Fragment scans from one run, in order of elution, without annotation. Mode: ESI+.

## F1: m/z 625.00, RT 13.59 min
98.985 11
100.076 68
124.087 13
133.087 13
149.023 8
201.046 100
202.051 11
279.093 97
280.097 17
281.052 18
313.180 9
355.070 17
399.308 10
413.321 7
429.320 6
441.298 7
443.334 20
457.350 10
487.360 9
531.394 8
553.390 13
617.118 7

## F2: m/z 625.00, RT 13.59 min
98.985 11
100.076 69
124.087 15
133.086 12
149.025 11
201.046 100
202.050 9
279.093 94
280.097 17
281.051 24
313.181 12
355.070 20
399.307 8
429.321 8
441.298 8
443.334 19
457.349 9
473.345 7
487.360 9
531.393 8
553.388 18
617.119 12

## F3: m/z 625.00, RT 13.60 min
98.985 9
100.076 72
124.086 16
133.088 15
149.024 11
201.046 89
202.051 10
279.093 100
280.097 16
281.051 33
313.181 16
355.070 32
399.311 12
429.319 10
443.334 20
457.350 12
487.362 13
531.391 9
553.390 27
617.121 20
618.119 9
619.115 9

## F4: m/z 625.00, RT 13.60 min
98.984 10
100.076 68
105.002 9
124.087 14
133.086 11
149.024 11
201.046 99
202.049 9
279.093 100
280.097 16
281.051 43
297.083 9
313.182 16
355.069 35
443.335 19
457.350 10
487.360 10
531.396 9
553.389 29
554.396 9
617.119 23
618.119 11

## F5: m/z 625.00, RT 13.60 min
100.076 52
124.087 9
133.086 9
201.046 100
202.051 10
279.093 99
280.097 17
281.051 34
282.053 8
297.083 8
313.182 13
355.069 30
356.071 7
399.308 9
443.334 15
457.348 9
487.360 8
531.394 9
553.390 23
617.119 21
618.118 9
619.118 8

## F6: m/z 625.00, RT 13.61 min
98.984 9
100.076 65
124.088 16
133.086 13
149.025 10
201.047 95
202.050 9
279.094 100
280.098 17
281.052 37
282.053 10
297.082 8
313.183 10
355.070 32
356.072 10
371.102 8
399.309 9
443.335 20
457.350 10
553.389 21
617.118 21
618.121 9

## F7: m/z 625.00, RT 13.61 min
98.985 9
100.076 63
124.087 16
133.086 11
149.024 9
201.046 91
202.052 9
279.094 100
280.097 15
281.052 27
355.070 26
356.071 8
371.101 8
394.349 8
399.309 10
413.325 8
443.336 21
457.351 10
487.359 8
553.390 10
617.119 16
618.122 8

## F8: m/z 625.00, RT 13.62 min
98.985 11
100.076 59
124.087 12
133.085 10
149.024 11
201.046 93
202.050 10
279.093 100
280.098 14
281.052 20
355.071 17
371.101 6
399.307 9
413.324 7
429.320 10
441.299 8
443.334 20
457.350 11
473.345 7
487.364 10
531.391 10
617.120 8

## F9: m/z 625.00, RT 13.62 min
98.984 10
100.076 71
124.087 16
133.085 14
148.088 7
149.024 12
201.046 100
202.050 8
279.094 97
280.097 14
281.052 12
355.070 14
371.101 7
399.311 12
413.323 8
429.320 11
441.299 8
443.335 22
457.352 12
473.347 8
487.360 14
531.389 7

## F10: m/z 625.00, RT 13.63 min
89.061 6
98.984 8
100.076 72
124.087 15
133.086 13
148.088 8
149.024 14
201.047 100
202.050 9
279.094 98
280.098 15
355.070 11
399.309 9
413.321 7
429.088 6
429.319 8
441.303 7
443.334 21
457.350 14
473.347 7
487.362 12
531.389 7

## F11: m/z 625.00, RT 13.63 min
91.055 7
98.985 12
100.076 73
124.087 15
133.086 14
148.088 9
149.023 12
201.046 98
202.049 10
279.093 100
280.096 16
355.069 12
371.103 7
399.309 12
413.322 7
429.318 9
443.334 23
457.349 13
473.347 9
487.359 13
501.375 7
531.388 7

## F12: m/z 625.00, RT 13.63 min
98.985 9
100.076 71
124.087 16
133.087 12
148.088 6
149.024 14
201.047 91
202.050 8
229.142 7
279.093 100
280.096 16
281.053 6
283.176 6
355.071 11
371.103 6
399.309 9
413.325 9
429.319 8
443.334 18
457.348 12
473.348 6
487.360 9

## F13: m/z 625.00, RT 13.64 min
98.985 9
100.076 68
124.087 14
133.086 13
148.087 7
149.023 12
201.046 100
202.051 9
279.093 99
280.098 16
281.052 7
355.067 9
371.102 7
399.309 10
413.324 10
429.088 7
429.317 9
443.335 21
457.349 11
473.347 8
487.362 13
551.395 10

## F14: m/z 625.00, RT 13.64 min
98.985 11
100.076 65
124.087 16
133.087 12
149.024 11
201.047 96
202.052 10
279.094 100
280.097 15
281.054 7
355.071 12
371.102 6
399.307 9
429.320 9
439.268 7
441.296 7
443.333 22
457.351 10
473.345 7
487.361 10
531.390 8
551.392 18

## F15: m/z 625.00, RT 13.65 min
98.985 10
100.076 63
124.087 16
133.087 11
149.024 11
201.046 87
202.049 8
279.093 100
280.098 16
281.052 8
327.141 8
355.071 14
371.101 6
399.309 12
413.323 7
429.320 10
439.267 15
443.335 19
457.349 12
487.360 11
551.392 40
552.397 9

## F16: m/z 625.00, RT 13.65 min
98.985 11
100.076 66
124.087 17
133.086 13
149.024 10
175.024 9
201.046 94
202.051 10
279.093 100
280.097 15
281.051 11
327.141 15
355.071 15
399.308 11
413.326 8
429.320 9
439.266 25
443.334 24
457.352 11
487.360 13
551.392 81
552.395 20

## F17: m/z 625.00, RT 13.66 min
98.985 7
100.076 49
124.087 12
133.085 9
149.023 8
175.023 11
193.034 8
201.046 69
215.017 8
279.093 68
280.097 11
281.052 13
327.141 20
355.071 13
399.308 9
439.266 35
440.270 7
443.333 18
457.351 9
487.361 10
551.391 100
552.396 29

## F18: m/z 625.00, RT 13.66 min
98.985 5
100.076 32
124.087 7
133.087 7
175.024 14
193.034 8
201.046 50
215.016 9
279.093 46
280.097 8
281.051 11
327.141 20
355.070 11
399.308 5
439.266 35
440.270 6
443.334 12
457.350 5
487.361 7
551.391 100
552.396 31
553.396 5

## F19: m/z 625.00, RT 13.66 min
98.985 4
100.076 24
124.087 5
133.087 5
175.023 12
193.035 8
201.046 32
215.016 8
279.093 35
280.097 5
281.052 10
327.141 19
355.070 11
399.309 5
439.266 36
440.270 6
443.334 8
457.351 4
487.360 4
551.392 100
552.394 31

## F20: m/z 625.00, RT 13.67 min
100.076 20
124.087 5
133.086 4
175.023 11
193.034 9
201.046 29
215.016 8
279.093 30
280.097 5
281.051 8
327.141 20
355.070 9
371.103 4
439.266 34
440.270 7
443.333 7
551.391 100
552.394 30
553.396 4

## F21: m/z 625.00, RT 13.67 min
100.076 17
124.086 4
175.023 12
193.035 8
201.046 25
215.016 7
279.093 24
280.098 4
281.051 10
327.141 19
355.069 10
371.100 6
439.265 34
440.271 7
443.335 6
551.391 100
552.394 30
553.400 4

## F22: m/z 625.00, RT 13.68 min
100.076 16
124.088 4
175.024 12
193.034 9
201.046 26
215.017 7
279.093 25
280.096 4
281.052 12
327.141 20
355.070 13
371.101 11
429.090 6
439.266 33
440.271 7
443.335 7
445.121 4
551.391 100
552.396 29
553.400 5

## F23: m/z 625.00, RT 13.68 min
100.076 20
124.088 5
175.024 12
193.034 7
201.046 29
215.016 7
279.093 31
280.098 5
281.052 17
327.141 18
341.019 6
355.070 20
371.101 21
372.102 5
429.087 7
439.266 34
440.270 7
443.333 7
445.120 8
503.108 5
551.391 100
552.394 29

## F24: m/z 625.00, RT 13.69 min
100.076 23
175.024 10
193.035 9
201.046 36
215.016 7
223.064 7
279.093 38
281.051 31
282.052 8
327.141 18
341.017 10
355.069 34
356.071 10
371.101 38
372.103 12
429.090 18
439.266 34
443.334 9
445.120 15
503.107 8
551.391 100
552.394 29

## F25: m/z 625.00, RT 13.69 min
100.076 35
201.046 47
223.064 11
267.000 14
279.093 50
281.051 55
282.053 11
327.141 19
341.017 21
355.069 56
356.070 16
371.101 70
372.101 22
373.098 11
429.088 29
430.088 11
439.266 35
443.334 16
445.120 28
503.106 14
551.391 100
552.394 29

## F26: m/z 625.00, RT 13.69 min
100.075 40
201.047 58
207.033 15
223.064 18
266.999 19
279.093 65
281.051 78
282.052 18
341.017 35
355.070 83
356.070 24
371.101 100
372.101 29
373.100 20
429.089 46
430.091 17
439.267 25
443.335 16
445.120 40
503.107 23
551.392 74
552.395 18

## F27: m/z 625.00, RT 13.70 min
100.076 39
201.046 60
207.033 14
223.065 18
267.000 16
279.093 67
281.051 74
282.052 16
341.018 31
355.069 78
356.069 22
357.069 14
371.101 100
372.101 26
373.099 16
429.089 42
430.090 15
443.333 14
445.120 43
446.121 15
503.108 26
551.391 34

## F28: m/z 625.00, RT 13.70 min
100.076 43
201.046 61
207.033 13
223.064 16
266.999 17
279.093 61
281.051 76
282.052 17
297.083 13
341.018 30
355.069 79
356.071 24
371.101 100
372.101 32
373.099 19
429.089 43
430.089 15
443.335 17
445.119 41
446.121 14
503.107 25
551.391 15

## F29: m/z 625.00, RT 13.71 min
100.076 49
124.087 13
201.046 66
223.065 14
267.000 17
279.093 77
281.051 78
282.053 16
297.083 14
341.018 31
355.069 75
356.070 21
371.100 100
372.101 29
373.100 17
429.088 44
430.090 15
443.334 20
445.120 44
446.121 15
487.361 13
503.108 23

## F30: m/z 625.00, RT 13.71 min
100.076 60
124.087 19
201.046 97
207.032 14
223.065 16
267.000 17
279.093 100
280.098 18
281.051 70
282.053 15
341.017 28
355.070 76
356.071 21
371.101 96
372.102 25
373.100 18
399.308 14
429.088 45
430.089 14
443.333 24
445.120 37
503.108 23

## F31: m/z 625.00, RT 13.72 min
100.076 64
124.087 21
133.086 12
201.047 100
266.999 11
279.093 95
280.099 15
281.052 48
341.018 21
355.070 53
356.071 13
371.101 62
372.101 20
373.098 10
399.305 10
429.088 29
429.319 10
443.335 24
445.120 27
457.349 15
487.361 14
503.108 15

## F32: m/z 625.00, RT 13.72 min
98.985 11
100.076 54
124.088 17
133.086 14
201.046 85
202.051 8
279.094 100
280.097 16
281.052 26
341.018 9
355.070 32
371.101 35
372.101 8
399.308 11
413.323 9
429.091 17
429.320 12
443.335 23
445.120 15
457.348 11
487.362 14
503.111 9

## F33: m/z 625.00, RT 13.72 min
98.985 10
100.076 66
124.087 21
133.086 14
201.046 100
202.051 9
279.093 94
280.097 16
281.050 15
355.070 19
371.102 25
399.306 12
413.325 10
429.088 11
429.319 10
441.299 7
443.334 27
445.121 10
457.349 14
473.344 10
487.360 16
501.375 7

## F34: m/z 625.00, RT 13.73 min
98.985 10
100.076 57
124.087 17
133.087 12
201.046 100
202.050 10
279.094 99
280.098 17
281.053 10
355.071 14
371.101 11
399.308 11
413.320 6
429.090 10
429.319 9
443.333 20
445.120 7
457.350 12
473.344 7
487.361 13
501.379 6
531.384 8

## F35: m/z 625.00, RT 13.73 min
98.985 11
100.076 58
124.087 17
133.087 13
148.087 6
149.024 6
201.046 96
202.051 10
279.093 100
280.096 17
281.052 7
355.070 9
371.101 10
399.308 12
413.324 8
429.089 7
429.319 9
443.335 24
457.350 11
473.345 9
487.358 13
531.388 7

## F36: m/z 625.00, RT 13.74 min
98.985 11
100.076 64
124.087 16
133.087 12
148.088 8
149.023 6
201.046 100
202.051 11
279.093 97
280.097 14
355.069 10
371.102 9
399.307 13
413.326 8
429.318 9
441.301 6
443.334 22
457.351 14
473.344 8
487.358 15
501.378 6
531.386 9

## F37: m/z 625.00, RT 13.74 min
98.984 8
100.076 68
124.088 20
133.087 10
148.088 6
149.024 7
201.046 100
202.051 10
279.094 97
280.097 15
355.070 11
371.100 7
399.307 11
413.323 11
429.088 7
429.318 13
443.333 24
457.350 14
473.346 8
487.361 16
501.374 6
531.389 9

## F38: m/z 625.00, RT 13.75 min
91.055 7
98.984 8
100.076 66
124.087 17
133.086 12
148.087 7
201.046 95
202.050 8
229.143 7
279.094 100
280.096 13
355.071 9
371.102 8
399.308 11
413.323 9
429.090 7
429.320 11
443.334 22
457.351 11
473.344 8
487.361 14
531.387 9

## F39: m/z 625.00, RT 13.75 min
98.985 10
100.076 65
124.087 19
133.086 12
148.088 8
177.113 6
201.047 100
202.050 9
279.093 94
280.098 16
355.071 11
371.102 9
399.308 12
413.328 8
429.320 12
443.334 24
445.122 6
457.351 15
473.344 10
487.361 13
501.375 8
602.515 6

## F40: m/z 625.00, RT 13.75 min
98.985 11
100.076 69
124.086 21
133.086 14
177.113 7
201.046 94
202.050 9
279.093 100
280.097 16
355.070 9
371.102 7
399.306 11
413.324 9
429.315 9
443.334 27
444.341 7
457.351 15
473.345 8
487.360 16
501.377 8
531.388 8
602.509 8

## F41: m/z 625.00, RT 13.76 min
91.055 6
98.984 10
100.076 68
124.087 23
133.086 12
148.089 7
201.047 100
202.050 8
279.094 100
280.096 15
355.069 7
371.101 8
399.310 12
413.322 11
429.318 12
443.335 29
457.349 14
473.351 8
487.360 16
501.378 8
531.386 9
602.516 8

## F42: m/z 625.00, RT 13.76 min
98.985 8
100.076 56
124.087 20
133.086 11
148.087 7
201.046 100
202.051 9
279.094 99
280.097 14
355.071 10
371.104 10
399.309 13
413.324 9
429.089 8
429.316 10
443.334 24
457.351 16
473.344 9
487.361 12
501.375 7
517.372 6
602.511 10

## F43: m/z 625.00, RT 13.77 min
98.985 9
100.076 55
124.087 21
133.086 9
148.086 6
149.023 6
201.047 100
202.050 9
279.094 96
280.098 14
355.071 10
371.102 8
399.307 11
413.325 12
429.316 9
443.334 23
457.350 13
473.345 10
487.361 14
531.385 8
575.415 7
602.515 6

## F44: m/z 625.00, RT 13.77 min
98.985 8
100.076 59
124.088 21
133.086 11
148.087 6
201.047 92
202.050 7
279.094 100
280.097 15
355.069 9
371.102 8
399.310 12
413.321 6
429.090 6
429.317 10
443.334 26
444.343 5
457.351 14
473.346 10
487.361 13
531.388 8
575.413 8

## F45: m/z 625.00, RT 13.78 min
98.985 10
100.076 64
124.088 24
133.086 13
149.025 7
201.047 99
202.051 10
229.143 8
279.093 100
280.097 14
355.071 9
371.101 10
399.306 11
413.323 9
429.320 11
443.334 27
457.350 13
473.347 11
487.360 16
501.377 7
517.373 8
531.387 8

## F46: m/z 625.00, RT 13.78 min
98.985 10
100.076 61
124.088 22
133.086 11
201.047 100
202.050 10
229.142 8
230.141 7
279.094 100
280.098 15
355.070 10
371.103 10
399.309 12
413.323 10
429.319 11
443.333 24
457.349 13
473.345 10
487.361 15
501.376 9
517.367 7
531.387 9

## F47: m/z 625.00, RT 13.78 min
98.984 8
100.076 57
124.087 21
133.086 11
149.024 7
201.046 99
202.050 9
229.141 7
279.094 100
280.096 16
355.071 8
371.101 6
399.309 14
413.324 12
429.320 11
443.334 27
457.350 12
473.348 10
487.361 15
501.375 7
531.389 8
575.415 7

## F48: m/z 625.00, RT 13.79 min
98.985 9
100.076 61
124.087 24
133.086 12
148.086 6
201.046 95
202.051 8
279.093 100
280.098 13
355.070 8
371.102 7
399.309 13
413.326 10
429.318 13
441.299 6
443.334 27
444.338 7
457.352 14
473.347 10
487.360 16
501.375 6
531.386 9

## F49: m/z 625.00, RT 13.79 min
98.985 9
100.076 60
124.088 21
133.087 13
148.088 8
201.047 99
202.050 8
230.143 6
279.093 100
280.096 15
355.069 10
399.308 13
413.326 12
429.318 10
441.297 6
443.335 30
457.348 13
473.348 8
487.360 14
501.376 9
517.371 6
531.387 12

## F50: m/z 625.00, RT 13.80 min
98.985 10
100.076 56
124.088 21
133.086 11
148.087 7
201.046 97
202.051 8
279.093 100
280.097 17
355.071 7
371.100 6
399.308 12
413.324 9
429.090 6
429.317 12
443.333 24
457.352 13
473.345 8
487.361 18
501.376 8
531.387 9
575.410 7

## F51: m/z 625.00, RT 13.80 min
89.060 8
98.985 11
100.076 60
124.087 21
133.086 10
201.046 100
202.049 8
279.093 94
280.098 14
355.071 7
371.102 7
399.309 13
413.324 11
429.091 8
429.318 14
443.334 26
457.350 14
473.343 12
487.362 16
501.378 8
517.372 7
531.387 12

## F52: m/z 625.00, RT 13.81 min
98.985 11
100.076 61
124.087 23
133.086 14
148.087 7
201.046 99
202.051 9
279.094 100
280.098 13
355.069 8
371.103 8
399.308 14
413.324 12
429.318 11
441.297 7
443.333 27
457.351 12
473.345 9
487.360 15
501.375 9
531.386 8
575.416 7

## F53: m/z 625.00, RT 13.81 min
98.985 8
100.076 67
124.087 22
133.087 9
148.087 7
201.047 100
202.051 9
210.150 8
279.093 93
280.098 17
355.071 9
371.102 8
399.308 14
413.324 11
429.319 13
441.299 8
443.335 31
457.351 13
473.344 7
487.362 19
501.376 9
531.391 8

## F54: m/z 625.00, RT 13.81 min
91.055 6
100.076 63
124.088 24
133.086 11
201.046 96
202.051 8
210.150 11
279.093 100
280.099 15
355.070 10
371.101 7
399.308 13
413.324 12
429.318 13
441.298 6
443.335 30
457.350 17
473.343 8
487.362 17
501.377 8
502.424 9
531.382 7

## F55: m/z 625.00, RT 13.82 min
98.985 8
100.076 61
124.088 23
133.086 10
148.087 7
201.046 95
210.149 10
279.094 100
280.098 17
355.071 7
371.101 8
399.309 13
413.325 10
429.318 11
441.299 7
443.335 23
457.350 14
473.346 10
487.361 17
501.372 6
502.424 8
531.386 8

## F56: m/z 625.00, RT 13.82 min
98.984 7
100.076 56
124.087 20
133.087 11
201.047 86
202.050 8
210.149 11
279.094 100
280.097 17
355.071 8
368.389 8
399.309 13
413.323 10
429.318 9
443.334 26
457.351 12
473.344 7
487.362 17
501.375 9
502.423 7
531.385 8
575.416 8

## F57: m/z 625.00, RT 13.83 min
98.985 9
100.076 67
124.087 23
133.087 12
201.047 99
202.051 10
210.149 10
229.142 9
279.093 100
280.097 18
355.071 9
368.389 13
371.104 8
399.308 12
413.324 11
429.319 9
443.334 32
457.352 16
473.342 10
487.361 16
502.420 8
531.388 11

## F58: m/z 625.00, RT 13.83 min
89.060 6
98.985 8
100.076 60
124.087 21
133.087 12
148.088 6
201.047 100
202.050 11
210.150 6
279.094 99
280.098 14
355.072 8
368.389 19
371.100 6
399.308 12
413.324 10
429.318 10
443.335 27
457.350 13
473.346 8
487.362 16
531.385 6

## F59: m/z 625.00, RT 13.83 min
100.076 61
124.087 25
133.085 9
148.088 8
149.023 8
201.047 97
279.094 100
280.097 16
355.070 8
368.388 32
369.392 8
399.309 15
413.324 11
429.321 13
443.335 29
457.350 13
473.345 10
487.361 17
501.377 9
517.371 8
531.385 9
575.414 7

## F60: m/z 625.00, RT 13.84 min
98.985 8
100.076 54
124.087 22
133.086 13
148.089 7
149.024 7
201.046 96
202.051 10
279.093 100
280.099 16
368.389 44
369.390 7
371.104 7
399.310 12
413.325 10
429.319 14
443.333 27
457.352 16
467.104 8
473.341 8
487.362 19
501.377 8

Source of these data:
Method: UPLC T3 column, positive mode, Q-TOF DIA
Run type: pooled QC
Dataset: CoverCrop RootExudates LCMS/MS DIA
